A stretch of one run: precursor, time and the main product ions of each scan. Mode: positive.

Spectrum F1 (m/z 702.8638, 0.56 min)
90.9684=9, 158.9592=31, 226.9488=100, 232.9062=7, 291.9421=4, 294.9394=4, 300.8947=10, 359.9316=4, 362.9264=12, 363.0345=8, 368.8836=6, 430.9147=5, 436.8688=4, 504.8596=3

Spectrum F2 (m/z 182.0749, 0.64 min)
77.0275=5, 91.0451=100, 92.0484=9, 95.0407=47, 103.0447=6, 107.0411=21, 109.0563=5, 118.0577=5, 119.0420=56, 120.0453=6, 123.0366=44, 136.0696=66, 147.0386=7, 182.0730=5

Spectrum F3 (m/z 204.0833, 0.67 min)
84.0354=17, 85.0047=5, 96.0351=38, 97.0207=6, 98.0514=13, 102.0839=11, 108.0399=5, 109.0207=12, 116.0656=6, 126.0480=35, 133.0288=6, 138.0482=100, 144.0606=26, 156.9694=5

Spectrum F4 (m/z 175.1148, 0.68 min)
84.0698=7, 84.9506=12, 88.0654=12, 98.0524=8, 104.9962=6, 112.0796=11, 116.0639=59, 117.0666=7, 121.9877=6, 130.0911=100, 131.0125=5, 158.0868=15, 171.0209=8, 175.1160=15

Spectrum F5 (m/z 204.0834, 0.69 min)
82.0037=11, 84.0342=22, 85.0032=10, 96.0356=64, 97.0222=10, 98.0518=8, 108.0369=9, 109.0201=10, 116.0634=11, 126.0478=22, 133.0284=19, 138.0488=100, 144.0584=29, 156.9695=8

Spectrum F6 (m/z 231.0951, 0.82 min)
84.9495=3, 88.0306=11, 98.9995=5, 110.0153=14, 113.9554=5, 114.0488=5, 116.0633=63, 125.0645=60, 134.9941=3, 150.0495=12, 171.0719=28, 195.0723=4, 196.0570=100, 197.0585=10

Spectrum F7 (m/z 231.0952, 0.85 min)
88.0299=27, 110.0160=12, 116.0633=98, 117.0675=7, 125.0646=54, 136.0347=6, 142.0796=22, 143.0790=4, 150.0492=12, 171.0715=23, 195.0728=4, 196.0571=100, 197.0603=7, 229.1516=16

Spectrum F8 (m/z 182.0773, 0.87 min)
77.0285=5, 91.0454=100, 92.0488=6, 95.0405=39, 107.0413=20, 109.0569=4, 118.0578=8, 119.0420=61, 120.0463=4, 123.0372=42, 136.0697=56, 137.0731=4, 147.0385=7

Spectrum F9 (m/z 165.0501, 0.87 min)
77.0289=20, 84.9499=10, 91.0453=55, 95.0403=100, 96.0451=5, 103.0466=11, 105.0363=11, 109.0569=4, 119.0426=43, 120.0483=7, 123.0373=45, 124.0423=5, 134.9992=4, 149.0404=4

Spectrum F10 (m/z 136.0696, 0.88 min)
79.0436=4, 91.0455=100, 92.0494=12, 94.0319=8, 107.0412=57, 108.0444=6, 110.0262=8, 117.0504=4, 118.0564=7, 119.0290=9

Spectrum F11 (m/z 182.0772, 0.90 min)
77.0287=5, 91.0454=100, 92.0490=6, 95.0406=37, 103.0461=3, 107.0415=17, 109.0574=3, 118.0581=5, 119.0421=50, 120.0458=4, 123.0371=36, 136.0696=45, 137.0724=4, 147.0389=5

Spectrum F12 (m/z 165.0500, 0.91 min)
77.0282=23, 84.9511=7, 91.0453=42, 92.0502=4, 95.0403=100, 103.0455=7, 105.0362=7, 119.0416=39, 120.0496=6, 123.0372=26, 147.0426=5

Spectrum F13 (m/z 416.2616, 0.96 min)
86.0866=18, 132.0949=9, 136.0551=11, 152.0517=29, 190.0889=11, 257.1701=9, 275.1780=13, 285.1651=44, 286.1667=12, 287.1604=7, 303.1759=100, 304.1758=18, 305.1736=15, 321.1837=18

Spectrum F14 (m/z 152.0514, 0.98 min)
86.9836=13, 107.0283=9, 110.0024=6, 110.0275=36, 118.0267=7, 128.0147=6, 128.0347=4, 134.0390=4, 134.9991=4, 135.0245=100, 136.0269=11, 146.0231=7, 152.0513=24

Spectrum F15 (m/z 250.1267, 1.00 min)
96.0348=12, 98.0500=7, 99.0319=4, 110.0608=4, 119.0278=5, 126.0490=15, 127.0524=4, 136.0561=100, 138.0490=64, 144.0591=22

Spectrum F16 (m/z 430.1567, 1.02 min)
85.0207=4, 116.0621=5, 132.0957=6, 136.0560=100, 137.0394=18, 141.0959=5, 152.0508=9, 155.0755=6, 157.0928=4, 183.1087=4, 187.0671=11, 219.0748=8, 268.1028=6, 319.1555=6

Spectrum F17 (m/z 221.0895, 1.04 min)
104.0415=3, 120.0740=4, 130.0589=100, 131.0614=9, 132.0381=54, 133.0434=8, 157.0707=52, 158.0555=58, 159.0590=7, 175.0816=9, 203.0787=4

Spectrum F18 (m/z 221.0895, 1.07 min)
104.0420=6, 130.0589=100, 131.0621=10, 132.0378=66, 133.0407=7, 157.0707=43, 158.0551=60, 175.0825=7

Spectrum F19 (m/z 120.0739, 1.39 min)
77.0285=41, 81.0237=4, 91.0453=63, 92.0464=7, 93.0612=4, 95.0409=12, 102.0378=10, 103.0459=100, 104.0508=11, 105.0369=7, 117.0507=5, 118.0576=19, 120.0740=13

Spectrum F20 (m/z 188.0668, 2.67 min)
91.0457=19, 115.0478=21, 116.0538=8, 117.0561=8, 118.0581=100, 119.0614=7, 142.0589=24, 143.0669=76, 144.0745=22, 146.0537=30, 155.0542=5, 170.0560=8

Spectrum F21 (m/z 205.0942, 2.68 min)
91.0447=8, 115.0469=18, 117.0512=10, 118.0582=100, 119.0612=8, 130.0589=19, 132.0740=26, 142.0595=17, 143.0673=40, 144.0753=38, 146.0545=92, 159.0866=13, 170.0556=20, 188.0661=11

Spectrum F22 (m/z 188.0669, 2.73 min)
91.0453=19, 115.0471=41, 116.0525=8, 117.0509=17, 118.0580=100, 119.0616=7, 142.0594=24, 143.0672=73, 144.0749=23, 146.0546=24, 155.0544=3, 170.0558=10

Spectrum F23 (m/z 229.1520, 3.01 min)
86.0871=32, 116.0636=100, 117.0660=11, 128.9417=4

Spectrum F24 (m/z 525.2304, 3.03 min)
120.0737=87, 130.0583=27, 171.0709=16, 175.0820=32, 217.0943=44, 228.0957=18, 234.1219=100, 245.0895=38, 246.1024=24, 260.1013=27, 262.1164=63, 263.1213=15, 302.1136=17, 319.1400=30

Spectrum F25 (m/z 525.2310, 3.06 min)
120.0738=61, 130.0597=14, 171.0712=16, 175.0819=36, 189.0854=19, 207.0967=15, 217.0922=26, 228.0962=19, 234.1216=100, 235.1232=20, 245.0889=22, 246.1068=20, 260.1017=16, 262.1172=45

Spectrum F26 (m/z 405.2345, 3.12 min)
86.0868=9, 120.0735=15, 128.1008=4, 136.0724=6, 164.0691=4, 173.1244=100, 174.1268=8, 201.1207=25, 205.1134=10, 245.0769=3

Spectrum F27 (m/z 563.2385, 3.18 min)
102.0467=7, 120.0739=100, 121.0772=9, 129.0957=35, 191.1142=71, 192.1180=8, 200.1361=12, 217.0796=6, 219.1098=19, 227.0624=9, 245.0749=14, 249.1192=7, 463.2132=8, 534.2497=8

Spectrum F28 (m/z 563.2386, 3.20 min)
102.0468=9, 120.0742=100, 121.0773=11, 129.0964=32, 181.0556=8, 191.1145=74, 192.1169=14, 200.1369=13, 217.0790=8, 219.1092=22, 227.0631=9, 245.0757=15, 249.1221=13, 463.2137=13

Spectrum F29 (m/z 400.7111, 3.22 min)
86.0869=31, 129.0976=17, 130.0811=12, 141.0968=46, 156.0967=15, 157.0930=19, 169.0934=35, 183.1082=16, 201.1202=100, 215.1366=48, 229.1138=13, 258.1440=14, 276.1532=13, 298.1382=14

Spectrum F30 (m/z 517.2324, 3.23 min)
116.0639=7, 129.0982=9, 183.1087=100, 184.1120=9, 211.1057=10, 228.1291=7, 244.0913=16, 301.1140=26, 312.1540=89, 313.1559=20, 340.1511=57, 341.1593=6, 354.1668=6, 455.2110=9

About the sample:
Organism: Kyphosus vaigiensis
MS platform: maXis
Preparation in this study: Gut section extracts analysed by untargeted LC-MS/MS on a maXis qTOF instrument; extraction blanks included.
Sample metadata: treatment: Gracilaria diet; material: gut (foregut or midgut); setting: farmed
Study: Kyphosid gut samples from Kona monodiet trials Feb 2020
